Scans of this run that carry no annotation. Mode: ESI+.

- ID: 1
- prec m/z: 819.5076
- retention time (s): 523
> 819.510 (I=100)
> 817.582 (I=3)
> 817.523 (I=2)
> 337.107 (I=2)
> 141.166 (I=2)
> 185.194 (I=1)
> 184.077 (I=1)
> 177.116 (I=1)
END

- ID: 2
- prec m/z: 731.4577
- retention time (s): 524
> 731.454 (I=100)
> 729.530 (I=7)
> 133.090 (I=4)
> 337.108 (I=3)
> 729.453 (I=3)
> 184.076 (I=2)
> 365.142 (I=2)
> 728.451 (I=2)
> 728.513 (I=2)
> 169.026 (I=2)
> 415.250 (I=2)
END

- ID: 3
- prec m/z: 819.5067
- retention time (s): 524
> 819.508 (I=100)
> 337.108 (I=4)
> 817.574 (I=3)
> 85.102 (I=2)
> 365.138 (I=2)
> 184.072 (I=2)
> 169.032 (I=1)
> 817.459 (I=1)
END

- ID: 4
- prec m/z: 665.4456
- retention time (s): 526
> 665.446 (I=100)
> 365.139 (I=28)
> 663.475 (I=20)
> 357.265 (I=18)
> 325.205 (I=12)
> 337.107 (I=11)
> 136.064 (I=10)
> 313.238 (I=8)
> 279.065 (I=8)
> 662.472 (I=7)
> 437.236 (I=7)
> 401.287 (I=7)
> 117.093 (I=6)
> 366.137 (I=5)
> 323.089 (I=5)
> 358.270 (I=5)
> 146.983 (I=4)
> 393.220 (I=4)
> 402.288 (I=4)
> 419.224 (I=4)
END

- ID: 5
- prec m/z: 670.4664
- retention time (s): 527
> 670.467 (I=100)
> 667.521 (I=5)
> 365.139 (I=5)
> 667.450 (I=4)
> 447.302 (I=3)
> 117.093 (I=3)
> 668.532 (I=3)
> 667.388 (I=3)
> 366.141 (I=2)
> 389.256 (I=2)
> 325.199 (I=2)
> 175.134 (I=2)
> 668.457 (I=2)
> 337.106 (I=1)
> 255.155 (I=1)
> 233.176 (I=1)
> 157.108 (I=1)
> 448.306 (I=1)
> 668.421 (I=1)
> 505.334 (I=1)
END

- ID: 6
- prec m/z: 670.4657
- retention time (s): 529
> 670.466 (I=100)
> 667.518 (I=3)
> 117.092 (I=3)
> 365.142 (I=3)
> 389.254 (I=2)
> 447.294 (I=2)
> 175.134 (I=2)
> 563.390 (I=2)
> 667.437 (I=2)
> 157.104 (I=1)
> 157.123 (I=1)
> 337.104 (I=1)
> 325.200 (I=1)
> 505.340 (I=1)
> 621.424 (I=1)
> 99.082 (I=1)
> 313.201 (I=1)
> 186.122 (I=1)
> 331.213 (I=1)
> 668.520 (I=1)
> 407.207 (I=1)
> 668.406 (I=1)
> 429.289 (I=1)
> 176.138 (I=1)
> 255.161 (I=1)
> 87.045 (I=1)
> 390.257 (I=1)
END

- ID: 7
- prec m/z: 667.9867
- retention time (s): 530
> 665.448 (I=100)
> 666.450 (I=59)
> 117.092 (I=36)
> 365.143 (I=27)
> 357.266 (I=23)
> 447.304 (I=22)
> 505.344 (I=21)
> 186.125 (I=20)
> 563.386 (I=19)
> 175.135 (I=19)
> 325.203 (I=19)
> 389.259 (I=18)
> 621.426 (I=16)
> 337.109 (I=15)
> 233.174 (I=15)
> 157.108 (I=14)
> 366.147 (I=13)
> 313.200 (I=13)
> 564.390 (I=11)
> 87.046 (I=10)
> 115.076 (I=9)
> 331.212 (I=9)
> 313.234 (I=8)
> 279.065 (I=8)
> 371.242 (I=7)
> 448.300 (I=7)
> 133.087 (I=7)
> 146.981 (I=7)
END

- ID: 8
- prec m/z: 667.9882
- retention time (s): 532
> 665.446 (I=100)
> 666.453 (I=33)
> 325.203 (I=29)
> 365.143 (I=23)
> 389.252 (I=21)
> 175.134 (I=20)
> 117.093 (I=20)
> 563.385 (I=19)
> 447.299 (I=17)
> 505.344 (I=17)
> 337.108 (I=17)
> 233.176 (I=16)
> 357.266 (I=15)
> 313.201 (I=14)
> 437.235 (I=12)
> 186.124 (I=12)
> 157.105 (I=11)
> 331.214 (I=11)
> 81.031 (I=9)
> 313.238 (I=8)
> 621.427 (I=8)
> 99.082 (I=8)
> 115.078 (I=7)
> 448.306 (I=7)
> 146.983 (I=7)
> 390.265 (I=6)
> 603.410 (I=6)
> 664.476 (I=6)
END

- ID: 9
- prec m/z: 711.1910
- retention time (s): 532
> 709.473 (I=100)
> 365.140 (I=61)
> 366.145 (I=56)
> 337.107 (I=26)
> 709.538 (I=22)
> 108.087 (I=22)
> 117.093 (I=21)
> 175.133 (I=14)
> 137.108 (I=14)
> 367.149 (I=13)
> 357.267 (I=12)
> 99.081 (I=12)
> 233.177 (I=12)
> 115.077 (I=10)
> 708.412 (I=9)
> 87.046 (I=9)
> 195.149 (I=9)
> 157.120 (I=8)
> 679.466 (I=8)
> 401.288 (I=8)
> 447.300 (I=8)
> 708.479 (I=7)
> 166.127 (I=7)
> 505.341 (I=7)
> 707.982 (I=6)
> 563.385 (I=6)
> 389.255 (I=5)
> 448.301 (I=5)
END

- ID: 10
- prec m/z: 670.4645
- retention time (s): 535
> 670.465 (I=100)
> 365.142 (I=12)
> 325.202 (I=6)
> 337.107 (I=5)
> 667.450 (I=5)
> 115.077 (I=4)
> 366.145 (I=4)
> 666.761 (I=4)
> 667.513 (I=4)
> 667.418 (I=4)
> 447.306 (I=4)
> 313.194 (I=4)
> 668.482 (I=4)
> 505.347 (I=3)
> 668.519 (I=3)
> 387.239 (I=3)
END

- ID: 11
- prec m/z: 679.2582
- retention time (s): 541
> 365.140 (I=100)
> 337.108 (I=50)
> 366.145 (I=23)
> 338.113 (I=9)
> 367.145 (I=4)
> 175.135 (I=3)
> 117.093 (I=3)
> 87.045 (I=2)
> 99.081 (I=2)
END

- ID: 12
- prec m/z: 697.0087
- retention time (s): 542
> 117.092 (I=100)
> 389.257 (I=77)
> 175.134 (I=70)
> 447.300 (I=63)
> 186.126 (I=61)
> 621.425 (I=47)
> 313.201 (I=46)
> 563.387 (I=44)
> 233.176 (I=42)
> 505.334 (I=41)
> 679.469 (I=39)
> 157.106 (I=31)
> 255.160 (I=28)
> 331.213 (I=27)
> 695.484 (I=27)
> 506.351 (I=25)
> 337.106 (I=24)
> 157.126 (I=21)
> 693.455 (I=20)
> 694.458 (I=19)
> 291.218 (I=19)
> 115.078 (I=18)
> 81.033 (I=17)
> 622.429 (I=15)
> 108.087 (I=15)
> 695.411 (I=14)
> 311.296 (I=13)
> 561.378 (I=13)
END

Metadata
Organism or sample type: Homo sapiens
Acquired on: maXis
Preparation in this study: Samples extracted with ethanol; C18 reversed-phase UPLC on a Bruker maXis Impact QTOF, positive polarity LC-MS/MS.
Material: oral cavity swab
Clinical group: healthy late preterm infant
Method: C18 RP-UPLC maXis Impact positive mode
